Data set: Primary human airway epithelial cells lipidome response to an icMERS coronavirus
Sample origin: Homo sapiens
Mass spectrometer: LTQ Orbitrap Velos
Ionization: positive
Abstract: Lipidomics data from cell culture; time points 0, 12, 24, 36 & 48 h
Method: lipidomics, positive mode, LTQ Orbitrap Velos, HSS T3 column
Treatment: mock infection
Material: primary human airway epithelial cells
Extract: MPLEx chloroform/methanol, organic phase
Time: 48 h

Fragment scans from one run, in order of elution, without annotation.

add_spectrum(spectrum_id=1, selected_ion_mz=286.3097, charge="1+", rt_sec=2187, peakList=[
    (221.9520,86),
    (223.0023,101),
    (226.2262,336),
    (227.1605,132),
    (228.1105,75),
    (230.1216,105),
    (244.1933,194),
    (258.2614,79),
    (268.2933,804),
    (269.2035,999)
])

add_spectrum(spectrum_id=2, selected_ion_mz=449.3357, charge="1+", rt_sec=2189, peakList=[
    (165.1438,40),
    (245.1747,38),
    (365.0433,71),
    (389.4163,220),
    (392.9993,105),
    (403.4886,102),
    (431.4477,999),
    (432.3255,88),
    (433.3232,78),
    (441.0690,39)
])

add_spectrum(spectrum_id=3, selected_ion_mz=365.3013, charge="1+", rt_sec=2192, peakList=[
    (109.0965,91),
    (239.2827,76),
    (305.2372,123),
    (309.2190,76),
    (319.3794,142),
    (329.3384,136),
    (337.4155,86),
    (347.3397,999),
    (348.1688,119),
    (365.3015,519)
])

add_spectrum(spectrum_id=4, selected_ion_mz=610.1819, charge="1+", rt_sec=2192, peakList=[
    (149.0445,152),
    (221.0838,264),
    (239.0943,164),
    (281.0502,117),
    (285.0088,297),
    (299.0609,209),
    (355.0690,999),
    (400.9836,88),
    (415.0354,86),
    (418.9940,75)
])

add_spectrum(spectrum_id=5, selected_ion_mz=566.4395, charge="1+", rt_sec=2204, peakList=[
    (369.3916,699),
    (481.3306,346),
    (506.6824,244),
    (507.4897,113),
    (511.3083,177),
    (522.6104,191),
    (531.5178,138),
    (548.5394,999),
    (549.5349,813),
    (557.9478,131)
])

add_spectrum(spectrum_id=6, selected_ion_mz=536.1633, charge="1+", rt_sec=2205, peakList=[
    (149.0445,515),
    (167.0550,199),
    (221.0839,103),
    (223.0631,96),
    (239.0944,67),
    (281.0503,565),
    (299.0608,999),
    (344.9756,222),
    (359.0274,167),
    (415.0351,458)
])

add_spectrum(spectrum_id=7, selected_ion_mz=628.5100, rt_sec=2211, peakList=[
    (473.4132,80),
    (474.4836,43),
    (475.4527,143),
    (516.5059,43),
    (517.4986,37),
    (541.8956,39),
    (542.5361,999),
    (598.5944,443),
    (610.5638,225),
    (611.5716,72)
])

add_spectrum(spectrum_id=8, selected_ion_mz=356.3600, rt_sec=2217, peakList=[
    (103.0840,84),
    (212.2236,98),
    (296.3711,103),
    (297.1353,119),
    (299.3550,131),
    (300.2919,716),
    (314.3721,113),
    (320.2932,93),
    (338.3147,999),
    (339.3156,579)
])

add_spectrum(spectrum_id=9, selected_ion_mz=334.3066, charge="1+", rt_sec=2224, peakList=[
    (101.0601,197),
    (115.0185,193),
    (140.1140,138),
    (149.1541,272),
    (157.1160,172),
    (207.1953,142),
    (274.1082,207),
    (306.2885,183),
    (316.3156,999),
    (317.1897,584)
])

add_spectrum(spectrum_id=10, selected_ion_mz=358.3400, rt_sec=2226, peakList=[
    (92.0511,313),
    (95.0483,263),
    (123.1638,264),
    (128.9521,301),
    (259.8581,304),
    (264.7285,245),
    (286.7091,244),
    (296.3281,358),
    (298.3076,999),
    (304.7760,235)
])

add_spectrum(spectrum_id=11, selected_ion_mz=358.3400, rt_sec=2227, peakList=[
    (239.2703,111),
    (246.2736,109),
    (271.2416,106),
    (273.1547,101),
    (299.3293,258),
    (316.2432,199),
    (323.2319,124),
    (340.2743,990),
    (341.2300,999),
    (349.7931,134)
])

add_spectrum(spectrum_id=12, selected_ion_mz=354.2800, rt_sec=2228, peakList=[
    (103.0432,999),
    (175.0453,674),
    (336.2795,140),
    (337.2699,326)
])

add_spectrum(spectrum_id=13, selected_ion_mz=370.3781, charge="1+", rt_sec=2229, peakList=[
    (116.9677,208),
    (118.9835,31),
    (195.0356,999),
    (268.9490,73),
    (310.9955,65),
    (329.0068,49),
    (353.3604,44)
])

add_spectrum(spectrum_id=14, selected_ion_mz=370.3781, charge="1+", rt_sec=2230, peakList=[
    (147.0997,174),
    (195.0882,220),
    (241.1234,332),
    (259.1564,917),
    (311.1010,254),
    (315.3276,125),
    (329.0203,672),
    (353.2782,999),
    (354.2617,192),
    (355.0832,939)
])

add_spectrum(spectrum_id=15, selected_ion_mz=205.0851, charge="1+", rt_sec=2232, peakList=[
    (104.1275,234),
    (104.9059,119),
    (145.0423,110),
    (148.0717,205),
    (149.0569,999),
    (162.1262,176),
    (163.1076,510),
    (177.1445,166),
    (187.0801,437),
    (188.1224,178)
])

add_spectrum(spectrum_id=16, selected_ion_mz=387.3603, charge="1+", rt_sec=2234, peakList=[
    (85.0859,166),
    (219.2000,141),
    (233.2280,209),
    (247.2549,99),
    (259.2495,104),
    (275.2475,125),
    (287.3166,305),
    (301.3501,102),
    (369.3990,999),
    (370.3669,99)
])

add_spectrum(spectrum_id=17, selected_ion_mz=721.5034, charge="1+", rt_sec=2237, peakList=[
    (184.1742,440),
    (597.7222,498),
    (623.7213,352),
    (636.1813,526),
    (661.7773,353),
    (662.9098,461),
    (663.8274,429),
    (703.0627,520),
    (703.7476,999),
    (704.5891,405)
])

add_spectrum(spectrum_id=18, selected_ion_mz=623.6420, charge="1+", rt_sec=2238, peakList=[
    (312.3483,999),
    (461.3163,90),
    (535.4929,117),
    (539.1110,87),
    (563.2509,294),
    (564.0805,117),
    (565.3997,108),
    (578.9091,94),
    (605.4970,409),
    (606.4788,130)
])

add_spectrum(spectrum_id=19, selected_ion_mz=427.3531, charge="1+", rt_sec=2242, peakList=[
    (129.0276,134),
    (185.1756,76),
    (267.3357,71),
    (269.1878,999),
    (287.2713,210),
    (301.2519,123),
    (367.2878,162),
    (391.4766,68),
    (409.2942,552),
    (410.3822,268)
])

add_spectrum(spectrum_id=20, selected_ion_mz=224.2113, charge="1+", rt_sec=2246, peakList=[
    (110.0981,293),
    (124.0874,999),
    (125.1694,105),
    (138.0605,731),
    (152.1631,932),
    (153.0570,65),
    (167.0849,276),
    (181.1349,75),
    (206.1560,110),
    (207.1831,102)
])

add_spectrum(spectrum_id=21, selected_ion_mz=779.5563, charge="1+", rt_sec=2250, peakList=[
    (639.3110,369),
    (716.5499,630),
    (719.5109,485),
    (720.1792,434),
    (721.4186,339),
    (722.3121,389),
    (743.2649,279),
    (744.6226,403),
    (761.4078,999),
    (762.5035,625)
])

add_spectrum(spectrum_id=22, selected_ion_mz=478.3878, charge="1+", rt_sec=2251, peakList=[
    (300.3463,999),
    (301.3055,41),
    (371.1479,43),
    (393.1271,49),
    (419.1467,51),
    (420.3433,110),
    (433.7995,37),
    (459.4915,65),
    (460.4331,365),
    (461.3428,310)
])

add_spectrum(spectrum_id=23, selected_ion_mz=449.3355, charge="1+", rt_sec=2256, peakList=[
    (347.0461,66),
    (375.3553,67),
    (389.3204,198),
    (391.3334,91),
    (392.4218,62),
    (393.2659,84),
    (413.4745,138),
    (431.3734,999),
    (432.3399,157),
    (440.4714,83)
])

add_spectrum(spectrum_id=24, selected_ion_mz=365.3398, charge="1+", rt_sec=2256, peakList=[
    (95.0853,644),
    (109.1008,816),
    (113.0593,999),
    (123.0802,376),
    (123.1163,824),
    (127.0749,394),
    (137.0954,390),
    (137.1319,690),
    (151.1477,614),
    (365.3377,741)
])

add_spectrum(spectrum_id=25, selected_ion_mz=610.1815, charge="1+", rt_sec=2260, peakList=[
    (149.0444,618),
    (221.0835,568),
    (222.0841,258),
    (239.0941,334),
    (285.0087,999),
    (286.0089,731),
    (299.0606,412),
    (300.0614,369),
    (355.0688,729),
    (356.0692,951)
])

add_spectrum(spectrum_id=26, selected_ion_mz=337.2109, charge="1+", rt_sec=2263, peakList=[
    (151.1285,188),
    (193.1887,148),
    (238.2953,141),
    (253.2199,142),
    (277.2918,131),
    (295.1913,135),
    (301.3157,181),
    (302.2999,256),
    (319.3609,999),
    (320.3104,961)
])

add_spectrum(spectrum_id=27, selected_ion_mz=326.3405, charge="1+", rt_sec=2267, peakList=[
    (132.1186,124),
    (227.1844,119),
    (242.1001,134),
    (266.1845,206),
    (267.3326,124),
    (284.1724,513),
    (290.3131,97),
    (294.3420,94),
    (308.2732,999),
    (309.2902,413)
])

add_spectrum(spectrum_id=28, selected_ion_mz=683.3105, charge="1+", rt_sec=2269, peakList=[
    (309.2792,37),
    (429.1597,163),
    (563.6623,43),
    (598.1683,60),
    (623.4075,35),
    (639.2715,44),
    (664.7901,70),
    (665.7004,176),
    (666.3351,999)
])

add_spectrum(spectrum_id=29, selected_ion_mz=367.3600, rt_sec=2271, peakList=[
    (111.1304,92),
    (123.1115,116),
    (125.0877,87),
    (137.0682,95),
    (149.1676,137),
    (191.1210,205),
    (291.3608,78),
    (307.3426,87),
    (309.1143,140),
    (349.3395,999)
])

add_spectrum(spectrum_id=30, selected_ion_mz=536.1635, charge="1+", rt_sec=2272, peakList=[
    (149.0446,473),
    (167.0550,182),
    (221.0840,96),
    (223.0630,104),
    (239.0943,61),
    (281.0505,561),
    (299.0611,999),
    (344.9756,221),
    (359.0276,175),
    (415.0356,438)
])

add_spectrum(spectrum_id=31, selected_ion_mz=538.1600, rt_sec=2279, peakList=[
    (149.0444,669),
    (281.0500,445),
    (283.0471,544),
    (299.0605,803),
    (300.0615,397),
    (301.0578,999),
    (322.9136,272),
    (417.0332,939),
    (419.8505,495),
    (478.8631,959)
])

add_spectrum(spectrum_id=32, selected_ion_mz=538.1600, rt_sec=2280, peakList=[
    (281.0627,73),
    (282.0306,33),
    (283.0381,101),
    (478.8438,48),
    (505.1281,366),
    (519.7244,62),
    (521.1268,999),
    (521.8107,42)
])

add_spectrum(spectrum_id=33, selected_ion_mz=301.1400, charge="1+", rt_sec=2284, peakList=[
    (189.0994,252),
    (205.2502,147),
    (216.8598,158),
    (219.1886,206),
    (240.2976,229),
    (241.1368,261),
    (244.1875,171),
    (255.2431,187),
    (259.1809,274),
    (272.3397,999)
])

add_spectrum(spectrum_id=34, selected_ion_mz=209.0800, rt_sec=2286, peakList=[
    (149.0362,617),
    (149.9779,32),
    (152.1977,162),
    (153.1718,64),
    (166.1856,51),
    (167.0492,329),
    (168.0163,40),
    (189.8657,37),
    (191.0239,999),
    (191.9876,34)
])

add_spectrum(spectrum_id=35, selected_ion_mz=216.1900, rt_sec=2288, peakList=[
    (112.0750,48),
    (156.1015,124),
    (180.1747,54),
    (198.1846,999)
])

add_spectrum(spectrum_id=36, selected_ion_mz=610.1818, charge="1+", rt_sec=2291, peakList=[
    (149.0444,153),
    (221.0836,264),
    (239.0942,160),
    (281.0502,116),
    (285.0087,296),
    (299.0607,206),
    (355.0689,999),
    (400.9839,90),
    (415.0354,86),
    (418.9935,79)
])

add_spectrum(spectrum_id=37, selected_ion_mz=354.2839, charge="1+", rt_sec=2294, peakList=[
    (103.0466,999),
    (175.0407,702),
    (312.3863,40),
    (336.3888,117),
    (337.2475,389)
])

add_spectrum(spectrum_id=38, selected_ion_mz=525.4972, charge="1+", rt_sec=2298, peakList=[
    (441.3007,122),
    (465.2563,555),
    (466.2784,136),
    (467.3480,244),
    (481.1230,119),
    (506.8585,133),
    (507.5431,722),
    (508.2641,718),
    (509.0271,999),
    (517.3163,135)
])

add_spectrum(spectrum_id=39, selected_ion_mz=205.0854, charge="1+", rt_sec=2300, peakList=[
    (121.1098,191),
    (123.1443,119),
    (145.1109,99),
    (149.1466,999),
    (162.0215,99),
    (163.0262,501),
    (164.0706,257),
    (176.0493,80),
    (187.2000,263),
    (188.2272,677)
])

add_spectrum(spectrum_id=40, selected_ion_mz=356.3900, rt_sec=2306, peakList=[
    (240.2955,88),
    (268.9550,99),
    (296.1640,100),
    (311.1955,152),
    (312.1641,93),
    (314.3878,242),
    (321.2028,103),
    (328.3563,167),
    (338.3727,999),
    (339.3014,904)
])

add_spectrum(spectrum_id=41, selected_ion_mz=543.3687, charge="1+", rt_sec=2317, peakList=[
    (483.2764,276),
    (484.2918,156),
    (485.3484,240),
    (487.4487,184),
    (499.1975,152),
    (507.3250,129),
    (508.3368,291),
    (525.2896,999),
    (526.3529,639),
    (534.7770,173)
])

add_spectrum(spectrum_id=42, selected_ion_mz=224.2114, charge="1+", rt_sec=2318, peakList=[
    (124.0821,999),
    (125.0980,102),
    (138.1114,696),
    (152.1218,896),
    (164.1664,77),
    (167.2157,215),
    (181.2168,187),
    (182.1154,84),
    (206.1403,95),
    (207.1830,83)
])

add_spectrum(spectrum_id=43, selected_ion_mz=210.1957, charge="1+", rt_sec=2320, peakList=[
    (113.1470,41),
    (138.0923,396),
    (139.1003,999),
    (151.1194,83),
    (153.1192,85),
    (154.1284,318),
    (169.1318,42),
    (193.1284,447),
    (194.1014,51)
])

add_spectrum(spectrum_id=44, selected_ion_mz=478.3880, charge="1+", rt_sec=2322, peakList=[
    (195.0340,105),
    (393.1399,131),
    (394.1972,110),
    (420.4682,106),
    (432.5086,93),
    (442.4414,122),
    (443.5160,134),
    (459.5245,152),
    (460.4900,999),
    (461.4802,510)
])

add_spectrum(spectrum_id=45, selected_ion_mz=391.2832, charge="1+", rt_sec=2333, peakList=[
    (113.0971,345),
    (148.9990,889),
    (167.0096,179),
    (261.1587,171),
    (279.1658,999),
    (373.4119,69)
])

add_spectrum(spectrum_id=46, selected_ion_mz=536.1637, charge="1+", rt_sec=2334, peakList=[
    (149.0444,505),
    (167.0549,188),
    (221.0838,105),
    (223.0629,103),
    (239.0944,73),
    (281.0502,592),
    (299.0608,999),
    (344.9754,216),
    (359.0275,178),
    (415.0352,432)
])

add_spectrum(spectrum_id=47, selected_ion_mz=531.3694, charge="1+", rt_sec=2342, peakList=[
    (445.6581,258),
    (459.3662,194),
    (471.2468,354),
    (473.3016,417),
    (475.4773,231),
    (495.5212,275),
    (512.9222,724),
    (513.5400,999),
    (514.4601,448),
    (522.8040,205)
])

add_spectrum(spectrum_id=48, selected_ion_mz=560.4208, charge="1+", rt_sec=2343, peakList=[
    (473.4053,975),
    (475.1833,253),
    (499.4923,335),
    (500.4843,215),
    (502.4576,278),
    (525.3986,205),
    (541.5095,343),
    (542.5243,999),
    (543.4595,822),
    (551.5601,331)
])

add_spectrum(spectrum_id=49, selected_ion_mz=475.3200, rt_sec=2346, peakList=[
    (307.1354,32),
    (361.1918,116),
    (362.1949,650),
    (363.1978,999),
    (418.2572,262),
    (419.2603,852),
    (475.3230,266)
])

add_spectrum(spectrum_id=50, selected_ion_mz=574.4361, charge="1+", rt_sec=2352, peakList=[
    (473.3943,999),
    (474.3644,241),
    (475.4214,819),
    (489.2652,231),
    (514.1276,217),
    (518.5139,204),
    (539.2161,235),
    (555.7281,375),
    (556.6249,916),
    (557.5656,562)
])

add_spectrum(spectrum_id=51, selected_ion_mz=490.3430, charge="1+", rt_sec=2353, peakList=[
    (371.1762,105),
    (403.1447,81),
    (405.9712,162),
    (431.4386,182),
    (433.4800,170),
    (445.4497,76),
    (447.2916,101),
    (473.4180,999),
    (474.4035,174),
    (482.8304,123)
])

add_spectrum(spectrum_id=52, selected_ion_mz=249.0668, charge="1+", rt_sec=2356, peakList=[
    (118.1177,260),
    (132.0854,999),
    (171.1030,53),
    (175.0627,34),
    (189.1598,84),
    (192.1906,71),
    (207.1644,55),
    (221.2373,51),
    (231.1411,227),
    (232.1361,73)
])

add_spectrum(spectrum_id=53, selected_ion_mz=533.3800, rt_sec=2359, peakList=[
    (459.4644,127),
    (473.4188,999),
    (474.3755,886),
    (475.3207,130),
    (477.3296,79),
    (489.4870,60),
    (514.8572,111),
    (515.5688,465),
    (516.4698,182),
    (525.0825,92)
])

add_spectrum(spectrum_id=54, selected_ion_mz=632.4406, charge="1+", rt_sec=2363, peakList=[
    (142.0867,227),
    (160.0921,499),
    (184.0810,40),
    (527.4921,48),
    (545.4486,41),
    (546.9806,42),
    (572.6395,66),
    (574.6002,44),
    (614.4951,999),
    (615.5609,85)
])

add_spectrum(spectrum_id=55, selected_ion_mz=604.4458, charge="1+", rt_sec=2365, peakList=[
    (132.1258,922),
    (473.3297,385),
    (519.2385,528),
    (520.0043,276),
    (541.2513,257),
    (545.3494,270),
    (560.9988,303),
    (562.0145,255),
    (586.5953,955),
    (587.5405,999)
])

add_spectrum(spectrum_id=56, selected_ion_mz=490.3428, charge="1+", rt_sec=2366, peakList=[
    (371.2732,275),
    (391.3902,136),
    (405.0419,159),
    (430.1167,197),
    (432.4308,168),
    (433.3151,226),
    (434.3042,483),
    (455.3846,161),
    (472.2644,999),
    (473.3606,883)
])

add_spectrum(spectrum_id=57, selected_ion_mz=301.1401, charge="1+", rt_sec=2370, peakList=[
    (173.0826,380),
    (204.1319,497),
    (207.2165,385),
    (240.2920,443),
    (241.1107,419),
    (244.2012,221),
    (255.2915,521),
    (273.2416,336),
    (282.3119,431),
    (283.1402,999)
])

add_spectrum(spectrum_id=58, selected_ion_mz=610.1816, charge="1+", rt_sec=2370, peakList=[
    (149.0444,432),
    (167.0549,172),
    (221.0838,543),
    (239.0942,299),
    (281.0503,260),
    (285.0087,999),
    (299.0606,473),
    (355.0690,917),
    (400.9835,204),
    (418.9942,190)
])

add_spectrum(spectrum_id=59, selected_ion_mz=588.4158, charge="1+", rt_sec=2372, peakList=[
    (473.4572,166),
    (483.3742,144),
    (487.2179,246),
    (503.2241,418),
    (527.9708,316),
    (530.1927,226),
    (545.3934,194),
    (553.4968,199),
    (570.5693,999),
    (571.6013,478)
])

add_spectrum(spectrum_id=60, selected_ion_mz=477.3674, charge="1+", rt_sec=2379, peakList=[
    (209.2408,121),
    (391.9612,96),
    (417.2111,177),
    (419.2751,139),
    (420.2403,90),
    (421.3044,168),
    (433.4930,112),
    (441.5423,77),
    (459.4570,999),
    (460.4579,486)
])
